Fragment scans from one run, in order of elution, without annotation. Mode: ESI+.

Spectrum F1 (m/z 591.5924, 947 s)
# main peaks
287.1336 401.2523
# other peaks
165.0197 193.0694 209.1311 255.0359 269.1066 288.1311 402.2351 556.6078 572.3510 573.2469 574.2742 575.3442

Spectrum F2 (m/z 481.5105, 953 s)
# main peaks
355.2098 356.2126
# other peaks
283.1248 325.1739 326.1710 357.1694 430.5002 435.2929 436.2621 453.1601 463.2165 464.1865 465.0542 465.3105

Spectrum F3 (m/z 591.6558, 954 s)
# main peaks
287.0940 401.2413 573.3243
# other peaks
307.2265 311.0248 402.1915 403.2566 447.1709 450.1156 453.0235 517.5376 572.3804 574.3443 575.3210

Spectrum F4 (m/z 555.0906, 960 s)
# main peaks
298.3510 313.1498 511.2574 519.3665
# other peaks
272.9708 371.1476 453.1580 457.1496 461.3379 467.1367 493.1729 520.4537 533.6780 538.4674

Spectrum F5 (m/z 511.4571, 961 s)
# main peaks
221.0385 283.0972 284.1366 303.1118 327.1201 371.1037 379.0251 465.3029 467.2686 468.2834 493.1352 494.2734 495.0016 495.2413

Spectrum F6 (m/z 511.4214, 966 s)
# main peaks
283.0714 327.0592 342.1301 343.0630 371.0753 465.2695 466.2042 467.1309 469.0971 476.0595 492.3134 493.1926 494.1857 494.3861

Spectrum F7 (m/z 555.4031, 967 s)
# main peaks
298.2663 511.2435 519.3889
# other peaks
281.2002 311.2261 313.0914 327.2004 371.1504 423.2102 461.3943 520.3519 538.4167 550.6720 551.3237

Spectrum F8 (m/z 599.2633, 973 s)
# main peaks
313.1835 433.2067 443.4007 449.1496 493.2710 511.2037 555.2446 579.5995 583.1315 597.3213
# other peaks
337.0538 527.1781 538.3271 559.3618

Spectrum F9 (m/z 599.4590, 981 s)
# main peaks
256.9827 259.0831 299.2131 415.2314 433.2069 493.2585 537.1652 555.2189 597.4955
# other peaks
405.1229 450.1578 511.1744 553.2145 556.3154

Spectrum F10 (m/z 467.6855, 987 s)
# main peaks
147.0910 149.1283 177.1416 239.1098 241.0755 283.1230 335.1230 354.9738 409.3151 421.2561 423.1285 448.5464 451.4149 452.3499

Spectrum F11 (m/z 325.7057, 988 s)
# main peaks
186.2041
# other peaks
111.1256 207.0835 212.1506 270.1751 271.2408 282.3356 283.2996 283.9291 284.3026 292.2718 293.2724 303.0220 306.2191

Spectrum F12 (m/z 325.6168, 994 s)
# main peaks
186.1559
# other peaks
138.0873 169.1150 184.1470 228.1471 279.2405 281.0393 282.2018 283.3297 284.2072 291.0845 292.2404 306.0943 308.1656

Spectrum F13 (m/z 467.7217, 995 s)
# main peaks
239.0818 259.1083 283.0651 313.0798 354.9612 420.0560 421.2046 422.3877 423.1452 448.3558 449.1739 450.2969 450.9175 451.2666

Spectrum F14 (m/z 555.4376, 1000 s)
# main peaks
276.2275 298.2613 300.3167 313.1685 327.1935 440.3345 511.2159 525.3352 536.2896 537.3707 538.2628 540.2234 553.2762 553.5416

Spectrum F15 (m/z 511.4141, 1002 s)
# main peaks
256.2728 283.2194 284.1484 303.0604 327.1096 343.0859 423.1578 463.2786 465.3305 467.3513 493.3323 507.2874
# other peaks
344.1162 449.0802

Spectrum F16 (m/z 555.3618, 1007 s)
# main peaks
298.2485 327.1592 371.1440 385.7389 387.1577 428.1975 429.1790 449.1188 486.1799 511.2085 512.1886 536.2339 537.2709 553.3130

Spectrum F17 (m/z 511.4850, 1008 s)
# main peaks
283.1852 309.2437 317.0968 327.1017 343.1443 371.1518 423.2948 439.1273 442.1381 467.2546 493.2937 495.2815 507.2891 509.3150

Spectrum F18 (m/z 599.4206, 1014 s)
# main peaks
449.1290 456.4274 468.2667 511.1903 537.2887 554.3965 555.1401 556.3379 565.4213 583.1072 597.4946
# other peaks
303.0272 341.3232 518.2117

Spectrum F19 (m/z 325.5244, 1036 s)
# main peaks
186.1968
# other peaks
166.0847 189.1782 191.8967 200.1781 212.2404 215.8965 229.1489 240.2407 256.7827 265.1638 281.3263 284.1495 309.8340

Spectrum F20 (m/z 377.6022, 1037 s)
# main peaks
251.1399 293.1632
# other peaks
155.0770 183.0558 199.0965 213.1518 227.1294 253.1596 269.1989 283.2012 294.1876 297.1979 307.1572 308.1489

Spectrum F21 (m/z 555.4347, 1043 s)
# main peaks
237.1156 257.1087 283.2771 298.3536 327.1852 371.0566 389.0836 423.2643 453.2791 493.2501 511.1719 512.3058 536.4812 539.3976

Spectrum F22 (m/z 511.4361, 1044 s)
# main peaks
283.1953 327.1095 343.1127 344.0886 369.7009 371.2094 373.1038 466.2954 467.1896 493.1884 494.3445 495.3640
# other peaks
343.7707 428.0362

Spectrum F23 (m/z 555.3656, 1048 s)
# main peaks
298.2443 305.3036 371.1975 387.1138 467.2794 472.0431 493.2133 497.4280 509.5056 511.1798 524.8344 537.1581 537.4425 538.3656

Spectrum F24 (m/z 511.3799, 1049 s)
# main peaks
283.1281 303.0552 327.2154 343.0848 371.1761 442.0004 443.1605 465.3394 467.1985 491.5005 493.2855 494.5248 495.3140 507.3262

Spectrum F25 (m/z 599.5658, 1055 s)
# main peaks
331.2150 537.1475 555.1754 556.2188 580.4825 581.2854
# other peaks
303.7718 394.1838 449.0794 511.3306 515.8262 582.2747 582.4567 585.6157

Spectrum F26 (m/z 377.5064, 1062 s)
# main peaks
251.1292 293.1998 307.1827
# other peaks
183.1107 197.0784 209.0818 213.1356 223.1140 252.1052 253.1734 269.2025 283.1807 294.2120 297.1641

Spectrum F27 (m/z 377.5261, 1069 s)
# main peaks
251.1438 253.1670 293.1929 307.2064
# other peaks
157.0709 183.1137 213.1354 223.1107 252.1015 283.2012 294.1495 297.2881 308.2463 335.2529

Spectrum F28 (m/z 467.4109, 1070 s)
# main peaks
425.3203 445.0796 449.2376 451.3932 454.2690 458.0541 461.2457 462.2654 463.2240 463.8788 464.4373 464.6801 465.1550 465.7453

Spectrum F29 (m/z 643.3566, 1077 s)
# main peaks
599.2184 623.5636 624.6071
# other peaks
458.0947 467.1998 575.5062 597.2217 619.4071 622.0945 624.2433 625.2780 626.3433 632.8383 641.2772

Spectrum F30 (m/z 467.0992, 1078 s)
# main peaks
403.1078 443.1540 444.3083 460.7413 461.2548 461.8039 462.0289 463.0239 463.5663 463.8005 464.2239 464.8367 465.0627 465.3106

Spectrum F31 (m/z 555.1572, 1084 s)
# main peaks
298.2480 298.3310 299.2995 300.2388 493.1952 511.1762 512.1556 513.7137 532.7905 534.1984 536.2499 539.1017 543.4343 544.9261

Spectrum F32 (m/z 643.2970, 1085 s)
# main peaks
623.6036 643.2999
# other peaks
379.2093 449.1772 555.2388 599.2388 600.1959 601.3279 605.4199 622.4594 624.2028 624.6017 627.2500 641.1752

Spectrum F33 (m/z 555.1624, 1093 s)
# main peaks
298.2444 455.0807 456.0494 493.3227 501.4614 507.7048 511.2626 522.2093 524.4281 525.6373 531.8550 536.3053 541.0320 550.5762

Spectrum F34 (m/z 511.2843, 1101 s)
# main peaks
327.1249 328.9239 447.9637 455.2516 467.1901 468.3752 475.3847 488.0723 492.9332 493.7434 494.0981 495.1447 495.8725 503.2692

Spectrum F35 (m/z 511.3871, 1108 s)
# main peaks
436.7627 437.3165 439.2413 449.2614 450.9954 461.8947 467.2380 479.4594 480.3665 490.7125 491.7074 492.2466 494.6918 496.1808

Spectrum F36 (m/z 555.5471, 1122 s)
# main peaks
362.8688 449.1609 467.0497 489.2365 493.4014 495.0887 496.2337 510.9896 511.4342 533.7609 541.1469 541.4209 546.5844 547.5985

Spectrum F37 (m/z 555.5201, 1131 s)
# main peaks
361.8665 362.8643 475.2364 493.1745 493.9744 494.2366 509.8243 511.1558 524.3242 527.7112 533.2726 533.9941 543.8665 547.4973

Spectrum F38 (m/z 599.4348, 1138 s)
# main peaks
318.2093 449.1828 493.1537 511.1538 539.6235 552.5884 553.1049 555.2040 556.2531 557.2277 581.2394 581.6790 582.9050 588.4194

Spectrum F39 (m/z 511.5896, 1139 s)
# main peaks
338.7421 466.0164 467.1375 489.7567 490.8499 491.3574 493.2095 494.0905 495.3547 501.3063 501.8880 504.1308 506.6787 509.0496

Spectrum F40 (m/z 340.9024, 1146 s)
# main peaks
111.1205 123.0448 136.9944 147.1780 163.0123 177.0808 247.2352 265.2191 269.7502 285.3432 295.7406 297.1157 317.7303 333.6780

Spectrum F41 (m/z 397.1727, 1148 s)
# main peaks
145.0918 148.9979 255.1692 257.2235 259.0312 269.1858 271.1960 337.1105 337.3486 338.2984 363.2954 377.2930 379.3635 380.0019

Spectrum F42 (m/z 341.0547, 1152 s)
# main peaks
111.0936 123.0530 150.0530 179.0968 198.8030 213.1389 227.2730 248.1210 285.2189 311.7094 317.2729 322.2752 331.3670 333.1903

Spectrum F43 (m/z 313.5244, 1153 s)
# main peaks
125.1155 144.9917 151.0868 169.9059 188.9904 234.9904 238.2172 239.2411 251.9593 257.2483 265.9905 267.1860 287.3058 303.1154

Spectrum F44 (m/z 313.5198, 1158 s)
# main peaks
109.1385 111.0905 123.1275 137.0350 239.1145 240.9133 244.8974 254.1277 267.1158 277.9282 291.7446 294.0532 295.1281 295.3560

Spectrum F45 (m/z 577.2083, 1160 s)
# main peaks
176.9983 215.1156 221.0660 232.9905 240.2094 251.1162 295.2104 303.2406 313.1508 354.9284 472.2695 520.3035 533.1423 548.9261

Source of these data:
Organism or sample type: Fungi
Instrument: amaZon X
Preparation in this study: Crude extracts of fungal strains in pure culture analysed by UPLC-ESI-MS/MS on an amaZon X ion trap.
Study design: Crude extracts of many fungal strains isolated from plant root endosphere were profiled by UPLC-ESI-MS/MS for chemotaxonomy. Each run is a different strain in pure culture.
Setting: root endosphere isolate
Material: crude extract of pure fungal culture
Method: UPLC-ESI-MS/MS, amaZon X
Project: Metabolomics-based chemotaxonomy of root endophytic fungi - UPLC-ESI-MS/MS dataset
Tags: Endophytes, Fungi
